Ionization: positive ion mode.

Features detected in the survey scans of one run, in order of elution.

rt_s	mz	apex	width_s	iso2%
970	672.419	4.3e1	8	-
970	637.261	4.2e1	6	-
970	105.955	3.6e1	23	-
970	382.246	3.6e1	6	-
971	144.982	9.2e1	72	-
971	311.311	8.3e1	6	-
971	754.512	8.2e1	11	26
971	653.289	6.1e1	4	-
971	721.436	5.1e1	3	-
971	802.514	4.5e1	4	-
971	177.057	3.9e1	5	-
971	142.097	3.5e1	27	-
971	584.414	9.9e1	3	-
971	108.907	7.8e1	58	-
971	712.457	5.3e1	6	-
971	581.413	3.4e1	5	-
972	583.417	1.0e2	14	-
972	585.427	8.6e1	5	-
972	567.415	6.4e1	4	-
972	102.080	5.8e1	6	-
972	602.422	5.8e1	4	-
972	146.981	5.3e1	24	-
972	618.417	4.8e1	4	-
972	570.499	4.8e1	8	-
972	587.456	3.8e1	5	-
972	190.958	3.4e1	17	-
972	675.449	3.3e1	6	-
972	831.516	6.5e1	4	-
972	674.436	5.4e1	9	-
972	712.442	5.2e1	6	-
972	367.257	5.0e1	5	-
972	349.251	4.7e1	4	-
972	640.431	3.5e1	4	-
972	646.397	3.3e1	4	-
973	102.128	8.6e1	55	-
973	831.501	6.2e1	6	-
973	568.421	5.1e1	4	-
973	581.399	3.8e1	2	-
973	535.389	3.4e1	6	-
973	283.205	3.4e1	5	-
973	515.857	3.3e1	3	-
973	826.558	7.2e1	5	-
973	565.394	3.6e1	6	-
974	513.370	3.6e1	4	-
974	111.018	6.6e1	5	-
974	714.469	5.3e1	8	-
974	716.573	4.8e1	4	-
975	716.558	7.6e1	4	-
975	554.509	3.7e1	4	-
976	705.278	9.7e1	10	-
976	721.274	4.9e1	11	-
976	713.191	4.2e1	7	-
977	645.251	1.1e2	9	-
977	595.252	9.4e1	5	-
977	581.237	4.9e1	9	-
977	715.203	4.5e1	4	-
977	257.127	3.4e1	9	-
977	690.287	1.1e2	5	-
977	625.284	1.0e2	3	-
977	695.287	8.8e1	8	-
977	711.276	3.7e1	3	-
978	712.294	1.2e2	6	-
978	662.295	6.4e1	9	-
978	688.275	5.7e1	10	-
978	608.522	4.9e1	5	-
978	698.314	4.2e1	6	-
978	1251.525	4.1e1	3	-
978	647.279	3.9e1	5	-
978	744.291	3.3e1	9	-
978	668.277	7.0e1	8	-
978	1280.551	5.1e1	4	-
978	1211.584	4.1e1	4	-
979	1245.556	8.9e1	7	-
979	1246.577	6.7e1	4	71
979	1279.567	6.0e1	5	-
979	699.279	4.6e1	9	-
979	717.270	4.3e1	4	-
979	575.259	3.3e1	5	-
979	667.277	9.7e1	8	-
979	1257.556	8.3e1	6	-
979	713.289	7.4e1	3	-
979	680.309	7.3e1	7	-
979	664.309	6.3e1	7	-
979	728.296	5.7e1	9	-
979	669.289	5.3e1	3	-
979	679.288	4.5e1	7	-
980	1229.562	1.3e2	7	-
980	749.173	5.2e1	6	-
980	681.308	5.2e1	6	-
980	665.312	5.2e1	8	-
980	751.166	5.2e1	5	-
980	1244.568	3.5e1	4	-
980	687.276	8.7e1	8	-
980	696.297	7.9e1	8	-
980	1261.553	7.4e1	7	63
980	683.279	6.9e1	8	-
980	1227.540	4.8e1	5	-
980	630.273	4.2e1	4	-
980	666.330	3.5e1	7	-
980	740.291	3.5e1	9	-
